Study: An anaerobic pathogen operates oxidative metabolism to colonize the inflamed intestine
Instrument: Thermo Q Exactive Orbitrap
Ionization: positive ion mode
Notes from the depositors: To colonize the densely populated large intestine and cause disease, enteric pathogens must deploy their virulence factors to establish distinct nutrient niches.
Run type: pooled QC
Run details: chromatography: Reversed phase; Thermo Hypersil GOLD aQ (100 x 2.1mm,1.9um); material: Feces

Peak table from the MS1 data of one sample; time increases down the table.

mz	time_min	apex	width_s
783.9193	11.68	7.5e5	3
784.1698	11.69	1.2e6	3
83.0609	11.69	1.3e6	2
523.1160	11.69	1.2e6	3
627.3368	11.69	9.0e5	3
118.0862	11.70	2.1e6	3
321.1809	11.70	2.1e6	3
74.0964	11.73	8.8e5	5
309.0871	11.75	1.8e6	4
118.0862	11.76	2.2e6	3
362.2173	11.80	6.9e5	3
83.0609	11.83	1.1e6	8
118.0862	11.83	2.2e6	3
945.5056	11.83	8.2e5	3
118.0862	11.86	2.3e6	1
591.3179	11.88	1.3e6	4
74.0964	11.88	9.8e5	9
319.2115	11.88	8.0e5	3
336.2380	11.88	8.3e5	3
480.2779	11.89	4.2e6	3
498.2885	11.89	1.2e6	3
1031.5910	11.89	8.4e5	2
406.2952	11.89	3.1e6	3
118.0862	11.89	2.3e6	6
538.2813	11.89	1.4e6	3
507.2737	11.91	9.0e5	3
573.7004	11.92	1.8e6	2
716.8735	11.92	1.6e6	3
573.9010	11.92	1.3e6	3
716.6229	11.92	1.2e6	2
573.5000	11.92	9.4e5	3
574.1016	11.92	8.6e5	3
529.2946	11.98	2.3e6	3
621.9364	11.98	1.2e6	3
83.0609	11.99	1.0e6	1
622.1369	11.99	1.0e6	2
621.7358	11.99	8.7e5	2
118.0862	12.00	2.2e6	1
247.0814	12.00	6.6e5	2
593.3337	12.02	3.9e6	3
118.0862	12.02	2.1e6	2
636.0621	12.04	1.8e6	2
118.0862	12.04	2.2e6	1
635.8114	12.04	1.3e6	3
847.4126	12.04	9.3e5	2
83.0609	12.05	1.2e6	6
467.2863	12.06	1.3e6	3
591.3177	12.08	2.2e6	4
650.7055	12.09	1.7e6	3
596.3172	12.10	3.1e6	3
745.1444	12.10	2.5e6	2
596.5178	12.10	2.4e6	3
596.1165	12.10	1.8e6	3
744.8939	12.10	1.7e6	3
118.0861	12.11	2.3e6	1
596.7184	12.11	1.5e6	2
596.9186	12.11	6.8e5	2
83.0609	12.11	1.4e6	7
85.0846	12.12	8.6e5	34
773.9443	12.12	7.1e5	3
462.2672	12.13	2.0e6	4
587.2866	12.13	1.9e6	3
575.3363	12.13	8.4e5	4
305.2322	12.13	7.8e5	3
782.4569	12.13	6.7e5	3
1040.1039	12.14	8.1e5	3
87.0808	12.14	7.5e5	7
774.4463	12.14	6.9e5	3
114.6187	12.14	7.6e5	4
554.2457	12.14	7.0e5	5
538.2811	12.15	3.9e6	5
536.3251	12.15	1.8e6	4
1048.6171	12.15	1.5e6	4
133.3286	12.15	9.9e5	4
561.3566	12.15	9.1e5	5
74.0964	12.16	1.0e6	15
589.3025	12.17	2.3e6	2
118.0862	12.17	2.4e6	2
363.1948	12.22	1.7e6	3
589.3027	12.25	4.4e6	3
74.0964	12.27	9.1e5	5
118.0863	12.27	2.1e6	2
83.0609	12.30	1.1e6	11
336.2534	12.30	1.0e6	3
74.0964	12.30	9.1e5	2
325.1548	12.30	6.5e5	3
559.8163	12.31	1.0e6	3
406.2954	12.31	7.7e5	3
118.0862	12.33	2.1e6	5
74.0964	12.35	8.9e5	5
492.2344	12.35	7.1e5	4
532.2944	12.35	2.2e6	2
549.3209	12.35	1.2e6	2
363.1949	12.37	1.4e6	3
118.0862	12.40	2.1e6	2
804.7147	12.43	1.7e6	3
118.0862	12.44	2.1e6	1
74.0964	12.44	9.0e5	6
496.2731	12.45	8.8e5	3
83.0609	12.48	1.2e6	8
